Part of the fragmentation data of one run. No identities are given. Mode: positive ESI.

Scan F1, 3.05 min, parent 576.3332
peak_list = [(119.0850, 17), (133.0637, 7), (263.1237, 7), (263.1350, 3), (279.1590, 5), (280.1656, 4), (281.1585, 3), (307.1154, 5), (333.3349, 3), (397.2057, 11), (434.1569, 6), (531.2728, 100), (559.3174, 6), (576.3315, 86)]

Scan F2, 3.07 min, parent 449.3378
peak_list = [(59.0621, 31), (149.0222, 3), (360.3535, 5), (449.3394, 100)]

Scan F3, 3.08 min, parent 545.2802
peak_list = [(183.0412, 12), (229.0005, 27), (379.1036, 11), (435.1692, 100), (545.2797, 47)]

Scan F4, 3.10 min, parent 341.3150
peak_list = [(59.0617, 100), (71.0924, 6), (85.0664, 26), (95.0827, 6), (109.1054, 6), (121.0954, 6), (123.1182, 6), (152.0567, 20), (165.0679, 9), (228.0890, 19), (229.0429, 15), (247.0554, 11), (265.1688, 7), (296.2936, 23), (301.1425, 12), (306.2314, 10), (323.2256, 43), (323.2522, 4)]

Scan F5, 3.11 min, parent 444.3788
peak_list = [(59.0630, 22), (185.1183, 2), (309.2123, 2), (310.2135, 13), (315.1674, 4), (323.2228, 10), (324.2262, 33), (340.1712, 3), (384.2411, 3), (384.2549, 4), (395.3102, 4), (427.3061, 8), (444.3789, 100)]

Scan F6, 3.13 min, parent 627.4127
peak_list = [(59.0627, 5), (203.1420, 5), (219.1734, 100), (301.1459, 6), (567.2520, 5), (610.3973, 4)]

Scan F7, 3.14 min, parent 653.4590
peak_list = [(174.1269, 49), (219.1751, 6), (347.2489, 38), (387.2696, 3), (480.3429, 4), (593.3139, 3), (636.2716, 2), (636.3137, 4), (636.3336, 8), (636.3962, 2), (653.4600, 100)]

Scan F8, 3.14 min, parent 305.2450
peak_list = [(81.0702, 2), (305.2476, 100)]

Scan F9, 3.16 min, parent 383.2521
peak_list = [(301.1410, 7), (323.2256, 100), (341.2367, 3), (383.2531, 64)]

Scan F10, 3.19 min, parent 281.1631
peak_list = [(122.0288, 4), (149.0226, 57), (150.0253, 80), (151.0282, 100), (205.0874, 6), (206.0866, 11), (207.0911, 27), (281.1668, 33)]

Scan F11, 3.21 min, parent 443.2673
peak_list = [(309.2099, 46), (323.2234, 100), (341.2367, 3), (383.2480, 23), (383.2853, 5), (443.2607, 93)]

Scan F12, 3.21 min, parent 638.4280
peak_list = [(59.0628, 12), (337.0194, 1), (497.4031, 1), (526.1826, 2), (527.0143, 1), (582.2505, 7), (585.3987, 1), (603.0707, 1), (621.0934, 1), (621.3010, 2), (621.3234, 4), (621.3493, 1), (636.3961, 1), (638.4269, 100)]

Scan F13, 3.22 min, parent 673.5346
peak_list = [(329.2424, 100), (367.2820, 16), (389.2598, 6), (673.5310, 79)]

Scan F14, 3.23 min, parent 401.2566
peak_list = [(59.0622, 19), (119.0838, 3), (239.1651, 5), (311.2791, 9), (311.3030, 17), (312.2977, 100), (323.2279, 46), (323.2503, 8), (341.0942, 16), (343.1988, 10), (345.2439, 15), (383.2398, 8), (383.2581, 12), (383.3438, 14), (401.2530, 13)]

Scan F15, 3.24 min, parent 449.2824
peak_list = [(59.0627, 37), (104.9917, 7), (307.2518, 6), (315.2259, 6), (367.2821, 100), (389.2571, 28), (389.2862, 10), (449.2855, 45)]

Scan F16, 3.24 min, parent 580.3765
peak_list = [(219.1733, 63), (301.1396, 64), (302.1341, 24), (302.1484, 37), (347.2609, 3), (417.3458, 3), (520.3641, 7), (545.1703, 9), (580.3802, 100)]

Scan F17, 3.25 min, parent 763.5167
peak_list = [(309.2078, 10), (327.2198, 1), (383.2477, 6), (401.2573, 6), (419.2266, 6), (635.4942, 9), (653.5000, 13), (667.5275, 1), (690.4477, 1), (690.4722, 1), (703.4819, 1), (727.5409, 21), (763.5121, 100)]

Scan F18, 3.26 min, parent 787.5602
peak_list = [(309.2116, 11), (383.2520, 6), (401.2542, 3), (443.2657, 58), (635.4997, 3), (653.4923, 3), (653.5212, 2), (667.5203, 4), (727.5412, 24), (787.5518, 100)]

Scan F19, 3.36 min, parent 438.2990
peak_list = [(113.0009, 10), (169.0255, 59), (378.1378, 7), (397.2982, 6), (421.2727, 100), (438.2945, 36)]

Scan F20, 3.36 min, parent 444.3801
peak_list = [(59.0633, 21), (105.0294, 2), (109.0529, 1), (150.0927, 1), (185.1165, 5), (212.0957, 5), (301.1654, 1), (310.2076, 2), (311.2952, 8), (318.1344, 1), (324.2303, 9), (324.2502, 1), (325.3094, 2), (384.2642, 6), (427.2326, 2), (427.3332, 5), (427.3810, 5), (444.3826, 100)]

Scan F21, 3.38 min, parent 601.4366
peak_list = [(59.0631, 6), (71.0613, 1), (323.1778, 1), (413.3166, 13), (426.3421, 1), (454.3493, 3), (481.2045, 5), (525.3665, 2), (525.3870, 3), (541.1204, 1), (541.1524, 2), (541.2173, 1), (541.2410, 1), (543.3786, 4), (543.4054, 2), (584.3809, 1), (599.5347, 1), (601.4352, 100)]

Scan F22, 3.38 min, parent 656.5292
peak_list = [(583.2701, 8), (639.3329, 100), (656.5217, 15)]

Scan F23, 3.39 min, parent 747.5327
peak_list = [(111.0938, 2), (184.0749, 2), (276.0961, 2), (294.1054, 1), (438.1986, 4), (562.2566, 5), (600.3030, 1), (606.4678, 1), (606.5271, 1), (618.3171, 10), (674.3718, 5), (674.3998, 2), (702.4705, 2), (717.4661, 1), (729.4928, 3), (729.5311, 4), (739.0234, 5), (747.5296, 100)]

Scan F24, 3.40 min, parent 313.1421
peak_list = [(91.0548, 87), (121.0742, 6), (149.0217, 100), (205.0861, 44), (281.2454, 7), (295.2224, 8), (313.1432, 72)]

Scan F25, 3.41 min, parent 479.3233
peak_list = [(59.0627, 11), (88.0782, 3), (88.1129, 100), (89.1171, 20), (479.3239, 37)]

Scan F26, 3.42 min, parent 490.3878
peak_list = [(83.0868, 3), (88.1128, 3), (100.1121, 61), (219.1678, 3), (313.2651, 3), (313.2803, 7), (391.2822, 5), (449.1701, 3), (455.3351, 25), (455.3721, 3), (473.2701, 5), (473.3438, 4), (490.3935, 100)]

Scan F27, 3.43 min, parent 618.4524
peak_list = [(88.1125, 12), (272.2055, 5), (387.2783, 100), (387.3149, 4), (560.3968, 83), (600.4549, 5), (618.4509, 46)]

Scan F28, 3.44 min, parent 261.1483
peak_list = [(59.0586, 13), (98.9760, 100), (99.9812, 11), (140.0003, 20), (141.0028, 27), (141.0447, 27), (159.0324, 72), (159.9987, 11), (160.0310, 49), (165.1095, 7), (184.0955, 8), (201.0640, 32), (243.1145, 27)]

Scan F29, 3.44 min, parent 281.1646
peak_list = [(122.0308, 4), (123.0293, 3), (149.0230, 53), (150.0270, 86), (151.0280, 100), (205.0920, 7), (206.0856, 10), (207.0906, 22), (281.1649, 35)]

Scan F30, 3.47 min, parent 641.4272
peak_list = [(203.1407, 3), (219.1740, 100), (251.1284, 4), (301.1414, 6), (363.2400, 4), (363.2588, 6), (624.3799, 5), (624.4086, 4), (641.4202, 80)]

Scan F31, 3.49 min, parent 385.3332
peak_list = [(59.0620, 5), (67.0585, 1), (85.0993, 1), (95.0835, 1), (101.0627, 1), (102.0902, 2), (102.1316, 2), (107.0873, 1), (115.0431, 1), (290.2907, 1), (303.1462, 2), (310.3145, 1), (324.3238, 18), (367.3232, 3), (367.3597, 2), (368.3469, 3), (368.3868, 6), (385.3327, 100)]

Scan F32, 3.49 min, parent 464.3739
peak_list = [(74.0981, 100), (88.1136, 4), (155.1453, 4), (171.1380, 9), (207.0315, 12), (223.0764, 6), (341.0089, 16), (391.3011, 11), (429.0822, 77), (431.0917, 12), (447.1107, 53)]

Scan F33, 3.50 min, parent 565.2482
peak_list = [(132.0894, 2), (175.1227, 6), (205.0397, 3), (223.0515, 12), (223.0722, 2), (279.1083, 4), (279.1222, 3), (335.1756, 8), (377.0979, 2), (392.3124, 3), (397.0708, 7), (453.1143, 9), (453.1430, 5), (507.3442, 3), (509.1841, 38), (548.3491, 3), (565.2470, 100)]

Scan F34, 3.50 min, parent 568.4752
peak_list = [(88.1160, 1), (89.0585, 1), (119.0849, 1), (133.0879, 5), (177.1111, 1), (177.1369, 1), (178.1320, 1), (285.1590, 1), (313.3052, 1), (508.2489, 1), (533.4712, 1), (551.4518, 24), (568.4778, 100)]

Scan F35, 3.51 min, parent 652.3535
peak_list = [(88.1139, 14), (307.2120, 1), (309.2861, 1), (371.2437, 1), (487.2402, 1), (591.3119, 1), (592.2834, 1), (635.2811, 1), (635.3398, 1), (637.4298, 5), (652.3480, 100)]

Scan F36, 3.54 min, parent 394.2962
peak_list = [(116.1444, 6), (133.0843, 2), (149.0220, 14), (150.0261, 20), (151.0282, 25), (152.0323, 10), (168.0359, 3), (169.0371, 5), (195.1202, 7), (280.1718, 3), (281.1653, 4), (293.1786, 5), (311.1882, 3), (377.1953, 3), (377.2618, 8), (377.3187, 5), (377.3467, 7), (394.2992, 100)]

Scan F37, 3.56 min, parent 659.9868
peak_list = [(71.0875, 1), (89.0602, 6), (113.0570, 1), (133.0874, 7), (146.0943, 1), (175.0938, 1), (177.1120, 6), (199.1234, 1), (221.1385, 2), (265.1660, 4), (385.3804, 1), (414.2736, 2), (555.8286, 1), (605.5050, 2), (650.9613, 3), (651.4645, 14), (651.4892, 6), (659.9863, 100)]

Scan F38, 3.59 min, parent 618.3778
peak_list = [(88.1121, 15), (133.0869, 1), (174.1261, 2), (272.1949, 1), (347.2476, 2), (387.2630, 1), (387.2877, 1), (411.1813, 1), (445.3217, 1), (455.3531, 1), (506.2008, 1), (531.2820, 1), (560.3813, 1), (583.3999, 1), (601.3658, 2), (609.9136, 1), (616.4737, 1), (618.3780, 100)]

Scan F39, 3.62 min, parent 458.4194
peak_list = [(59.0631, 3), (88.1132, 66), (111.0796, 6), (121.1212, 5), (133.0977, 3), (315.1777, 5), (324.2246, 25), (364.9781, 11), (391.2993, 6), (398.2827, 8), (398.3117, 3), (423.3331, 6), (441.3086, 7), (441.3287, 18), (458.4194, 100)]

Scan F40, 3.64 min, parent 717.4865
peak_list = [(371.2471, 18), (387.2786, 4), (544.3644, 61), (717.4818, 100)]

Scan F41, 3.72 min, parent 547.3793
peak_list = [(121.0645, 16), (201.0208, 10), (513.3144, 3), (513.3314, 4), (530.3484, 100), (547.3853, 13)]

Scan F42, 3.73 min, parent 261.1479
peak_list = [(81.0705, 12), (89.0598, 4), (98.9760, 100), (99.9803, 7), (140.0011, 22), (141.0049, 44), (150.1334, 6), (158.9986, 11), (159.9955, 32), (200.0187, 26), (201.0200, 33), (201.0634, 49), (244.1543, 7)]

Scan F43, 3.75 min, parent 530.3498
peak_list = [(121.0637, 23), (133.0844, 2), (140.1164, 3), (201.0191, 10), (252.1010, 2), (256.2666, 4), (257.2580, 8), (257.2826, 5), (365.3247, 1), (413.2497, 1), (429.2364, 7), (445.3715, 2), (495.4233, 2), (512.4065, 3), (513.3237, 3), (513.3542, 14), (513.4741, 2), (530.3560, 100)]

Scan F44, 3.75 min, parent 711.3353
peak_list = [(59.0626, 9), (135.0618, 1), (266.9747, 1), (321.2443, 2), (381.3110, 1), (413.2733, 8), (414.2589, 3), (538.0197, 5), (583.0905, 6), (595.3004, 1), (600.0241, 1), (600.0449, 1), (651.3412, 2), (651.3693, 1), (693.4491, 3), (694.1425, 1), (711.3380, 100)]

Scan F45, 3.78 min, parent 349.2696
peak_list = [(69.0709, 1), (71.0608, 8), (86.0940, 1), (98.9861, 1), (149.0253, 3), (228.9662, 2), (240.2382, 1), (250.2224, 1), (271.9329, 3), (282.2576, 3), (314.2699, 4), (331.3024, 1), (332.2793, 3), (349.2720, 100)]

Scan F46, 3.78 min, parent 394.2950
peak_list = [(88.1090, 1), (116.1457, 3), (123.0368, 1), (123.0819, 1), (149.0240, 11), (150.0264, 15), (151.0274, 19), (152.0308, 4), (168.0359, 2), (169.0392, 3), (195.1200, 3), (281.1639, 1), (282.1768, 2), (293.1698, 3), (335.1283, 1), (341.1977, 2), (377.3317, 8), (394.2997, 100)]

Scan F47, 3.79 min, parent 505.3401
peak_list = [(59.0614, 8), (89.0591, 10), (115.0913, 5), (133.0851, 15), (177.1103, 7), (187.1440, 5), (221.1390, 7), (243.1474, 4), (309.2000, 5), (338.2133, 6), (362.2276, 4), (370.7446, 7), (392.2885, 10), (445.2395, 4), (488.3675, 6), (496.8790, 45), (497.3829, 4), (505.3407, 100)]

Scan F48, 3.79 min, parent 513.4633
peak_list = [(59.0620, 100), (177.0866, 43), (177.0955, 24), (178.0931, 57), (294.2450, 21), (327.1869, 22), (328.1770, 29), (328.2134, 28), (422.3651, 58), (453.1500, 21), (457.1528, 54), (468.3651, 30), (478.3517, 22), (478.3780, 26), (495.3398, 27), (495.4174, 45), (496.3620, 37), (504.8583, 59)]

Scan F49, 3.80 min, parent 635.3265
peak_list = [(163.1121, 2), (215.1393, 1), (219.1730, 3), (223.0516, 1), (271.2075, 1), (279.1157, 1), (361.0949, 2), (455.2810, 1), (455.3019, 1), (467.1382, 7), (497.3011, 1), (515.2769, 1), (515.3211, 1), (523.2037, 11), (575.3321, 2), (579.2585, 14), (633.3314, 1), (635.3235, 100)]

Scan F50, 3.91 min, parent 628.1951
peak_list = [(207.0309, 5), (223.0632, 23), (241.0738, 3), (266.9983, 16), (281.0508, 17), (297.0814, 7), (341.0180, 16), (355.0695, 83), (371.1011, 100), (429.0892, 15), (445.1172, 31), (593.1588, 8), (611.1678, 6), (628.1937, 81)]

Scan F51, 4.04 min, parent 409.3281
peak_list = [(149.0217, 24), (150.0256, 12), (167.0336, 4), (168.0353, 2), (262.1521, 2), (280.1633, 4), (392.2877, 31), (409.3256, 100)]

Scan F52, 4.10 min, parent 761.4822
peak_list = [(179.1060, 4), (219.1741, 80), (688.3964, 4), (744.4564, 12), (761.4855, 100)]

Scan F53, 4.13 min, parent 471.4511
peak_list = [(59.0623, 40), (413.2701, 15), (415.2329, 3), (453.4575, 2), (471.4506, 100)]

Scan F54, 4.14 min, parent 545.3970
peak_list = [(149.0710, 5), (243.1071, 4), (261.1243, 7), (266.1524, 4), (267.1273, 5), (267.2657, 7), (296.2908, 5), (338.3055, 18), (415.3368, 100), (527.3801, 31), (527.4041, 14)]

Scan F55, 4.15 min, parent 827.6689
peak_list = [(413.2699, 12), (435.3848, 6), (436.3837, 10), (437.3964, 100), (827.6686, 25)]

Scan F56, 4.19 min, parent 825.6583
peak_list = [(413.2649, 6), (435.3774, 100), (825.6607, 33)]

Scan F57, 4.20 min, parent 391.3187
peak_list = [(71.0870, 4), (149.0230, 100), (167.0338, 16), (261.1479, 3), (279.1599, 10)]

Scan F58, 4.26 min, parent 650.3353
peak_list = [(301.1400, 5), (372.3214, 3), (477.0604, 7), (509.4566, 7), (521.2010, 7), (539.0756, 13), (577.2535, 15), (603.3092, 4), (615.3182, 4), (633.3099, 100)]

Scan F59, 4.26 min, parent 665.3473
peak_list = [(119.0833, 13), (131.0874, 2), (133.0642, 10), (235.1480, 6), (237.1624, 23), (251.1371, 2), (279.1226, 8), (307.1237, 6), (369.2180, 2), (395.1813, 2), (411.1750, 13), (413.1846, 2), (429.1903, 4), (441.1913, 8), (531.2769, 6), (545.2623, 6), (605.4048, 5), (665.3492, 100)]

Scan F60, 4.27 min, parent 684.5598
peak_list = [(119.0842, 2), (133.0860, 2), (177.1131, 1), (184.0705, 2), (294.2026, 2), (341.0254, 3), (341.3465, 5), (365.2316, 2), (425.1798, 2), (611.3963, 2), (611.4067, 2), (624.2782, 5), (643.2527, 2), (643.2874, 15), (667.3483, 10), (667.4351, 2), (667.5394, 18), (684.5608, 100)]

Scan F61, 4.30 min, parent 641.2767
peak_list = [(133.0850, 1), (177.1066, 1), (359.2408, 1), (363.2741, 1), (597.3044, 1), (606.4839, 1), (624.5143, 6), (641.2765, 100)]

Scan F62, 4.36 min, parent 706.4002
peak_list = [(88.1123, 13), (315.2795, 3), (368.3158, 4), (413.2598, 4), (427.2800, 9), (428.2931, 9), (521.4559, 100), (547.4720, 59), (564.4580, 4), (564.5248, 3), (565.4655, 8), (565.4956, 9), (646.2975, 6), (688.4839, 23), (688.5106, 16), (689.4244, 5), (706.3985, 84)]

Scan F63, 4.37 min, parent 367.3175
peak_list = [(88.0747, 1), (88.1122, 29), (89.1159, 12), (174.1297, 2), (194.1443, 3), (280.7022, 3), (322.3060, 3), (367.3162, 100)]

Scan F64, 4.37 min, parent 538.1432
peak_list = [(207.0312, 42), (209.0164, 4), (223.0625, 100), (225.0411, 3), (265.0194, 3), (281.0513, 91), (297.0825, 11), (299.0609, 16), (415.0419, 5), (503.0992, 6), (521.1196, 46), (521.3824, 4), (538.1458, 41)]

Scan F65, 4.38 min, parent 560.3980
peak_list = [(174.1274, 6), (214.1593, 12), (387.2790, 50), (560.4008, 100)]

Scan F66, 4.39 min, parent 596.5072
peak_list = [(89.0598, 1), (133.0853, 3), (159.0394, 2), (327.2022, 2), (341.3269, 1), (385.3806, 1), (487.3781, 1), (489.0518, 1), (499.3616, 2), (499.3861, 2), (538.4654, 2), (561.4470, 3), (578.4316, 1), (579.3419, 21), (579.3931, 2), (579.4107, 4), (579.4841, 31), (596.5084, 100)]

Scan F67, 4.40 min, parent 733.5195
peak_list = [(387.2789, 49), (560.3994, 100), (733.5193, 43)]

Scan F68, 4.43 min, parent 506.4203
peak_list = [(88.1128, 55), (116.1443, 5), (149.0263, 3), (280.6999, 3), (309.3310, 4), (321.0294, 3), (321.1219, 8), (377.0928, 14), (377.1886, 26), (433.2494, 24), (453.2136, 3), (471.2357, 11), (471.4295, 6), (489.2284, 3), (489.3177, 48), (489.3736, 3), (489.4594, 5), (506.4204, 100)]

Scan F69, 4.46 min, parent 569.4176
peak_list = [(59.0617, 1), (119.0895, 1), (432.3451, 2), (534.4216, 1), (552.3924, 2), (552.4173, 2), (552.4718, 7), (569.4203, 100)]

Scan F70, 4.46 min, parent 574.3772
peak_list = [(137.0602, 18), (149.0225, 34), (205.0845, 25), (217.0147, 11), (279.1599, 87), (557.3083, 8), (557.3387, 5), (574.3760, 100)]

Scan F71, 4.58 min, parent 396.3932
peak_list = [(59.0622, 86), (118.1229, 4), (338.3372, 5), (361.2365, 5), (361.3492, 3), (379.3485, 5), (396.3944, 100)]

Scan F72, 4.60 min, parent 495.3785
peak_list = [(103.1332, 1), (104.0699, 1), (223.0509, 1), (224.0537, 2), (225.0589, 1), (301.1453, 2), (413.2661, 19), (435.1924, 1), (436.3075, 2), (439.1364, 3), (477.2123, 1), (495.3796, 100)]

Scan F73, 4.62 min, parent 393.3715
peak_list = [(57.0730, 5), (67.0577, 4), (71.0870, 7), (72.0917, 3), (109.1009, 23), (121.0303, 4), (149.0232, 100), (150.0262, 98), (151.0282, 62), (167.0318, 12), (168.0383, 16), (169.0384, 10), (263.1525, 5), (280.1563, 3), (280.1696, 7), (281.1688, 13), (376.2660, 5), (393.3678, 50)]

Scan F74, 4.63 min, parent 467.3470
peak_list = [(426.3330, 3), (449.4389, 4), (465.7738, 5), (467.3496, 100)]

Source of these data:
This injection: method: QTOF positive mode; run type: pooled QC
Title: Metabolomics Workbench ST000722 - GNPS - Metabolomics of Diapause in Aedes albopictus
